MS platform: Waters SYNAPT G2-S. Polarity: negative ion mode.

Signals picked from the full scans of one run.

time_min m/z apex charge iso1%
10.99 780.722 3.8e2 - -
10.99 848.710 2.7e2 1 81
10.99 465.297 2.4e2 - -
10.99 754.712 2.0e2 - -
11.05 250.963 3.6e2 - -
11.05 689.824 2.0e2 - -
11.05 684.736 1.9e2 - -
11.05 644.749 1.9e2 - -
11.05 721.777 1.5e2 - -
11.13 246.036 3.5e2 - -
11.13 789.763 2.6e2 - -
11.13 584.781 2.1e2 - -
11.13 768.698 1.9e2 - -
11.13 408.846 1.7e2 - -
11.19 626.777 5.9e2 - -
11.19 470.895 3.1e2 - -
11.19 118.928 3.0e2 - -
11.19 820.703 2.7e2 - -
11.19 728.706 2.6e2 - -
11.19 233.972 2.3e2 - -
11.19 656.874 2.2e2 - -
11.19 353.196 1.7e2 - -
11.27 254.903 5.6e2 - -
11.27 774.776 4.7e2 - -
11.27 485.865 3.2e2 - -
11.27 814.768 3.2e2 - -
11.27 806.717 3.0e2 - -
11.27 145.930 1.5e2 - -
11.32 848.695 2.1e2 - -
11.32 199.097 2.0e2 - -
11.32 340.860 1.7e2 - -
11.40 778.723 5.4e2 - -
11.40 746.770 4.1e2 - -
11.40 469.892 3.5e2 - -
11.40 790.758 2.2e2 - -
11.40 489.270 1.9e2 - -
11.46 381.226 9.7e2 1 35
11.46 432.854 5.4e2 - -
11.46 600.774 4.2e2 - -
11.46 842.758 4.0e2 - -
11.46 560.790 3.0e2 - -
11.46 350.890 2.8e2 - -
11.46 834.733 2.0e2 - -
11.46 358.841 1.4e2 - -
11.52 237.943 3.2e2 - -
11.52 239.066 3.0e2 - -
11.52 197.962 2.4e2 - -
11.52 224.998 2.3e2 - -
11.52 714.739 1.3e2 - -
11.60 338.863 3.6e2 - -
11.60 726.709 3.4e2 - -
11.60 422.821 1.9e2 - -
11.60 167.033 1.9e2 - -
11.60 151.011 1.7e2 - -
11.60 196.025 1.6e2 - -
11.60 798.776 1.6e2 - -
11.65 808.817 3.8e2 - -
11.65 816.764 2.4e2 - -
11.65 449.135 2.1e2 - -
11.65 187.021 2.1e2 - -
11.65 193.034 1.7e2 - -
11.65 518.812 1.6e2 - -
11.73 282.904 2.7e2 - -
11.73 656.865 2.2e2 - -
11.73 798.697 2.0e2 - -
11.79 846.708 5.0e2 - -
11.79 705.796 2.6e2 - -
11.87 820.695 5.0e2 - -
11.87 432.840 2.9e2 - -
11.87 825.788 2.6e2 - -
11.87 689.825 2.2e2 - -
11.87 532.787 2.2e2 - -
11.87 212.001 2.2e2 - -
11.87 113.025 1.2e2 - -
11.93 814.757 5.4e2 - -
11.93 492.803 2.6e2 - -
11.93 341.000 2.2e2 - -
11.93 172.956 1.7e2 - -
11.93 801.753 1.5e2 - -
11.98 610.807 5.9e2 - -
11.98 558.795 3.9e2 - -
11.98 842.769 3.5e2 - -
11.98 490.807 3.2e2 - -
11.98 502.829 3.2e2 - -
11.98 796.690 3.2e2 - -
11.98 389.159 2.9e2 - -
11.98 841.768 2.9e2 - -
11.98 409.307 2.8e2 - -
11.98 171.067 2.2e2 - -
11.98 444.883 2.0e2 - -
11.98 311.199 2.0e2 - -
11.98 384.186 1.7e2 - -
12.06 774.782 3.5e2 - -
12.06 250.966 2.7e2 - -
12.06 670.758 2.3e2 - -
12.06 835.742 1.6e2 - -
12.06 257.076 1.4e2 - -
12.06 266.149 1.3e2 - -
12.12 132.899 2.5e2 - -
12.12 225.955 2.3e2 - -
